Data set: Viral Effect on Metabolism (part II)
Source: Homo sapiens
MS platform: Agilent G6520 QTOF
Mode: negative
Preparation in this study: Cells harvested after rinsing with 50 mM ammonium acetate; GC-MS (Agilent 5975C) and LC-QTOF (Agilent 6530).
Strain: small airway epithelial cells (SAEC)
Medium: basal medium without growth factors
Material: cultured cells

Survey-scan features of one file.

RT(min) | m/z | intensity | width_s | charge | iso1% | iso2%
33.89 | 312.987 | 8.9e2 | 49 | - | - | -
33.89 | 339.199 | 8.5e2 | 40 | - | - | -
33.91 | 271.018 | 9.1e2 | 10 | - | - | -
33.92 | 607.379 | 9.3e2 | 28 | - | - | -
33.92 | 287.100 | 8.4e2 | 24 | - | - | -
33.94 | 183.009 | 1.0e3 | 9 | - | - | -
33.94 | 269.045 | 8.3e2 | 36 | - | - | -
33.94 | 194.986 | 8.1e2 | 7 | - | - | -
33.94 | 448.265 | 7.9e2 | 26 | - | - | -
33.96 | 132.996 | 1.2e3 | 70 | - | - | -
33.96 | 186.973 | 9.6e2 | 11 | - | - | -
33.97 | 255.028 | 1.3e3 | 10 | - | - | -
33.97 | 194.905 | 1.1e3 | 13 | - | - | -
33.97 | 352.037 | 1.1e3 | 135 | - | - | -
33.99 | 356.991 | 8.5e2 | 50 | - | - | -
33.99 | 580.964 | 7.7e2 | 37 | - | - | -
33.99 | 366.056 | 7.5e2 | 7 | - | - | -
34.01 | 352.855 | 1.0e3 | 68 | - | - | -
34.01 | 262.072 | 9.6e2 | 14 | - | - | -
34.01 | 318.150 | 8.6e2 | 24 | - | - | -
34.01 | 205.159 | 7.8e2 | 42 | - | - | -
34.01 | 294.984 | 7.4e2 | 15 | - | - | -
34.02 | 311.167 | 1.2e3 | 5 | - | - | -
34.02 | 183.006 | 1.1e3 | 33 | - | - | -
34.06 | 269.043 | 8.9e2 | 46 | - | - | -
34.06 | 448.260 | 7.4e2 | 9 | - | - | -
34.07 | 213.184 | 7.5e2 | 31 | - | - | -
34.09 | 432.259 | 9.4e2 | 22 | - | - | -
34.11 | 194.983 | 9.5e2 | 7 | - | - | -
34.14 | 461.291 | 8.7e2 | 35 | - | - | -
34.14 | 112.985 | 8.4e2 | 28 | - | - | -
34.16 | 271.011 | 1.0e3 | 17 | - | - | -
34.16 | 366.054 | 7.4e2 | 49 | - | - | -
34.17 | 607.383 | 1.1e3 | 37 | - | - | -
34.17 | 419.240 | 8.2e2 | 21 | - | - | -
34.21 | 194.987 | 9.6e2 | 17 | - | - | -
34.21 | 250.029 | 8.7e2 | 11 | - | - | -
34.21 | 236.176 | 7.6e2 | 27 | - | - | -
34.22 | 186.976 | 8.7e2 | 32 | - | - | -
34.24 | 344.989 | 9.8e2 | 20 | - | - | -
